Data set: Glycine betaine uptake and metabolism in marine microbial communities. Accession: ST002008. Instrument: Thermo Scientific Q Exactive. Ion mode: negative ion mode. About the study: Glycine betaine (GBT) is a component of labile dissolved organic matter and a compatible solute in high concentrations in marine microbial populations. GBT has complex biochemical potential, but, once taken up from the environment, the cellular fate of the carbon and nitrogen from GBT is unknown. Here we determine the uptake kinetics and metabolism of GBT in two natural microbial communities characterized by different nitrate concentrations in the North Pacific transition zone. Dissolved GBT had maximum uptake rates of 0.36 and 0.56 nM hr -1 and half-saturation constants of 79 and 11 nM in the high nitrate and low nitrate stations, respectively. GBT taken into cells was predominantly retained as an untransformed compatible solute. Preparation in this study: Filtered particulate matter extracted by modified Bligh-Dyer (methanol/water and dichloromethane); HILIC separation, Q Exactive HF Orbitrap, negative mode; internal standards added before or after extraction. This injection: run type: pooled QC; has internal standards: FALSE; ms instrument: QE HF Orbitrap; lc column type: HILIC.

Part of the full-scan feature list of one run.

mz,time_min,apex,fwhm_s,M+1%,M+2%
185.0816,2.68,2.1e5,4,-,-
169.0865,2.68,1.7e5,6,-,-
117.0184,2.68,1.4e5,15,-,-
104.0165,2.70,4.6e5,3,-,-
226.1583,2.70,1.2e5,4,-,-
201.1130,2.70,1.2e5,4,-,-
109.9409,2.70,1.2e5,13,-,-
60.9672,2.71,3.8e5,6,-,-
506.8330,2.71,2.0e5,30,-,-
184.0069,2.71,1.4e5,31,-,-
141.0005,2.71,1.3e5,21,-,-
209.0454,2.73,6.1e5,18,-,-
194.9055,2.73,2.5e5,4,-,-
134.8938,2.73,1.9e5,26,-,-
63.9995,2.73,1.5e5,12,-,-
92.0495,2.73,1.2e5,21,-,-
178.0267,2.74,1.8e5,10,-,-
118.9259,2.76,1.5e5,29,-,-
357.0622,2.77,2.7e5,7,-,-
90.9703,2.77,2.3e5,38,-,-
228.0873,2.77,1.8e5,7,-,-
400.8685,2.79,4.7e5,109,-,-
61.0359,2.79,2.9e5,73,-,-
105.9349,2.79,2.0e5,20,-,-
164.0346,2.79,1.8e5,51,-,-
418.8666,2.79,1.1e5,8,-,-
222.9147,2.82,1.2e5,11,-,-
82.0399,2.83,6.4e5,4,-,-
82.0287,2.83,3.6e5,4,-,-
107.0240,2.83,1.9e5,6,-,-
114.0186,2.83,1.3e5,9,-,-
187.0971,2.83,7.8e4,6,-,-
87.0077,2.85,1.2e5,25,-,-
347.8863,2.87,1.7e5,27,-,-
612.7974,2.87,1.4e5,14,-,-
65.0134,2.90,6.2e5,6,-,-
92.0243,2.90,6.1e5,8,-,-
163.0619,2.90,4.9e5,6,-,-
120.0557,2.90,4.8e5,6,-,-
123.0554,2.90,4.8e5,6,-,-
105.0447,2.90,4.4e5,12,-,-
136.0507,2.90,4.4e5,6,-,-
148.0508,2.90,4.3e5,7,-,-
131.0354,2.90,4.2e5,6,-,-
130.0401,2.90,3.9e5,15,-,-
171.0671,2.90,3.7e5,6,-,-
134.0351,2.90,3.7e5,9,-,-
111.0553,2.90,3.6e5,8,-,-
81.0446,2.90,3.5e5,5,-,-
186.0781,2.90,3.5e5,8,-,-
133.0510,2.90,3.4e5,12,-,-
124.0506,2.90,3.1e5,3,-,-
162.0666,2.90,2.8e5,6,-,-
110.0349,2.90,2.5e5,10,-,-
95.0240,2.90,2.5e5,9,-,-
173.0824,2.90,2.4e5,12,-,-
99.0189,2.90,2.3e5,9,-,-
177.0776,2.90,2.3e5,9,-,-
138.0664,2.90,2.2e5,15,-,-
159.0669,2.90,2.2e5,15,-,-
175.0620,2.90,2.1e5,8,-,-
213.0734,2.90,1.6e5,7,-,-
60.9790,2.93,2.9e5,8,-,-
228.0845,2.93,2.1e5,17,-,-
145.9828,2.94,1.3e5,13,-,-
165.0187,2.94,1.2e5,24,-,-
116.9334,2.96,4.0e5,217,-,-
96.9590,2.96,3.1e5,19,-,-
123.9011,2.96,2.1e5,78,-,-
185.0088,2.96,1.3e5,6,-,-
339.9046,2.97,5.8e5,220,-,-
121.0510,2.97,5.0e5,6,-,-
61.0270,2.99,3.0e5,27,-,-
65.0133,2.99,1.9e5,7,-,-
102.0550,2.99,1.2e5,22,-,-
60.9665,3.00,2.4e5,22,-,-
143.0705,3.00,8.8e4,8,-,-
123.5054,3.00,8.0e4,8,-,-
222.9150,3.05,9.6e4,10,-,-
184.9375,3.07,1.0e5,6,-,-
107.0240,3.08,1.2e5,8,-,-
134.8939,3.08,1.1e5,17,-,-
144.9746,3.14,1.6e5,24,-,-
268.9249,3.14,1.3e5,68,-,-
117.0183,3.14,1.3e5,12,-,-
165.0187,3.16,1.4e5,6,-,-
72.9920,3.16,9.5e4,7,-,-
87.0076,3.18,1.3e5,21,-,-
118.9259,3.18,9.1e4,8,-,-
145.9827,3.18,9.0e4,7,-,-
60.9743,3.21,1.8e5,13,-,-
114.0186,3.22,1.5e5,8,-,-
546.8263,3.22,9.3e4,12,-,-
91.0291,3.24,3.5e5,6,-,-
228.0803,3.24,2.0e5,23,-,-
239.1401,3.24,1.2e5,14,-,-
163.0618,3.24,1.1e5,5,-,-
80.9157,3.29,1.0e5,6,-,-
121.0285,3.32,4.8e5,53,-,-
129.0912,3.33,1.2e5,19,-,-
